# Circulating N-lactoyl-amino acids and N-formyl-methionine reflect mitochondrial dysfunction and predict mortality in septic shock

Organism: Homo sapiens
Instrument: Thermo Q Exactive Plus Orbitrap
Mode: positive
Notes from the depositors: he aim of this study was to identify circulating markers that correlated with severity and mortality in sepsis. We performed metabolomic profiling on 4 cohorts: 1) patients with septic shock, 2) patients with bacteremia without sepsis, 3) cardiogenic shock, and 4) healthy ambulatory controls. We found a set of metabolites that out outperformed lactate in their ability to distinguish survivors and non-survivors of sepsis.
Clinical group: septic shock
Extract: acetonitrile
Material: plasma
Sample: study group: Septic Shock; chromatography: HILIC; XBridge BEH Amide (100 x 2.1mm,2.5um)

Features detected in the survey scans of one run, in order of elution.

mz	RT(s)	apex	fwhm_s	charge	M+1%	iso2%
447.051	222	1.2e5	17	-	-	-
79.672	222	1.1e5	5	-	-	-
105.034	222	1.1e5	6	-	-	-
101.048	222	1.1e5	8	-	-	-
209.104	222	1.0e5	7	-	-	-
120.081	222	8.4e4	5	-	-	-
224.092	224	1.0e6	6	1	12	-
74.097	224	6.7e5	8	-	-	-
256.155	224	5.7e5	6	-	-	-
160.097	224	5.3e5	9	-	-	-
126.022	224	4.4e5	6	-	-	-
100.076	224	4.3e5	6	-	-	-
127.050	224	3.7e5	9	-	-	-
182.081	224	3.7e5	8	-	-	-
217.107	224	3.5e5	6	-	-	-
198.043	224	3.2e5	6	-	-	-
102.055	224	3.0e5	12	-	-	-
114.055	224	3.0e5	17	-	-	-
76.039	224	2.4e5	9	-	-	-
166.086	224	2.1e5	13	-	-	-
159.076	224	2.0e5	8	-	-	-
168.033	224	2.0e5	6	-	-	-
178.086	224	2.0e5	6	-	-	-
272.186	224	1.9e5	8	-	-	-
235.118	224	1.9e5	5	-	-	-
205.064	224	1.8e5	7	-	-	-
167.107	224	1.7e5	6	-	-	-
214.108	224	1.3e5	7	-	-	-
72.081	224	1.3e5	7	-	-	-
183.065	224	1.3e5	6	-	-	-
173.081	224	1.3e5	8	-	-	-
252.144	224	1.2e5	5	-	-	-
315.081	224	1.0e5	8	-	-	-
164.071	224	9.8e4	7	-	-	-
165.055	224	9.4e4	5	-	-	-
254.149	224	8.5e4	7	-	-	-
118.050	224	8.1e4	19	-	-	-
108.081	224	7.8e4	11	-	-	-
170.118	225	1.4e6	5	-	-	-
206.085	225	1.1e6	5	-	-	-
188.128	225	8.8e5	5	-	-	-
236.095	225	7.6e5	6	-	-	-
153.041	225	7.6e5	9	-	-	-
259.050	225	6.7e5	5	-	-	-
204.087	225	6.3e5	7	-	-	-
114.091	225	6.2e5	32	-	-	-
157.061	225	6.0e5	5	-	-	-
168.066	225	4.8e5	6	-	-	-
170.970	225	4.7e5	11	-	-	-
551.249	225	4.3e5	5	1	35	-
282.134	225	4.2e5	8	1	18	-
500.285	225	2.6e5	6	-	-	-
172.097	225	2.5e5	8	-	-	-
142.123	225	2.5e5	5	-	-	-
155.056	225	2.3e5	6	-	-	-
190.107	225	2.2e5	8	-	-	-
337.176	225	2.2e5	8	-	-	-
307.166	225	2.1e5	7	-	-	-
154.050	225	1.9e5	6	-	-	-
99.055	225	1.9e5	44	-	-	-
128.046	225	1.9e5	19	-	-	-
222.097	225	1.7e5	4	-	-	-
86.060	225	1.6e5	15	-	-	-
136.039	225	1.6e5	5	-	-	-
388.074	225	1.4e5	11	-	-	-
279.157	225	1.4e5	11	-	-	-
370.064	225	1.4e5	9	-	-	-
128.107	225	1.4e5	9	-	-	-
164.038	225	1.4e5	7	-	-	-
145.032	225	1.3e5	17	-	-	-
135.080	225	1.1e5	15	-	-	-
145.050	225	1.1e5	6	-	-	-
244.100	225	1.1e5	6	-	-	-
141.066	225	1.1e5	18	-	-	-
97.076	225	1.0e5	13	-	-	-
157.086	225	1.0e5	5	-	-	-
256.039	225	9.8e4	6	-	-	-
100.039	225	9.7e4	18	-	-	-
178.053	225	9.4e4	7	-	-	-
185.117	225	9.3e4	8	-	-	-
101.060	225	8.5e4	8	-	-	-
242.060	225	8.5e4	7	-	-	-
160.043	225	8.1e4	17	-	-	-
126.055	225	7.7e4	14	-	-	-
586.213	226	1.3e6	8	1	30	8
445.596	226	1.2e6	8	2	43	-
186.076	226	1.1e6	8	1	9	47
255.098	226	7.1e5	5	-	-	-
113.060	226	6.0e5	5	-	-	-
102.066	226	4.3e5	6	-	-	-
204.123	226	3.8e5	5	-	-	-
405.129	226	3.6e5	7	-	-	-
125.071	226	2.9e5	11	-	-	-
131.058	226	2.8e5	6	-	-	-
262.111	226	2.8e5	7	-	-	-
139.050	226	2.6e5	8	-	-	-
123.055	226	2.3e5	11	-	-	-
375.144	226	1.9e5	8	-	-	-
423.140	226	1.6e5	7	-	-	-
184.044	226	1.5e5	4	-	-	-
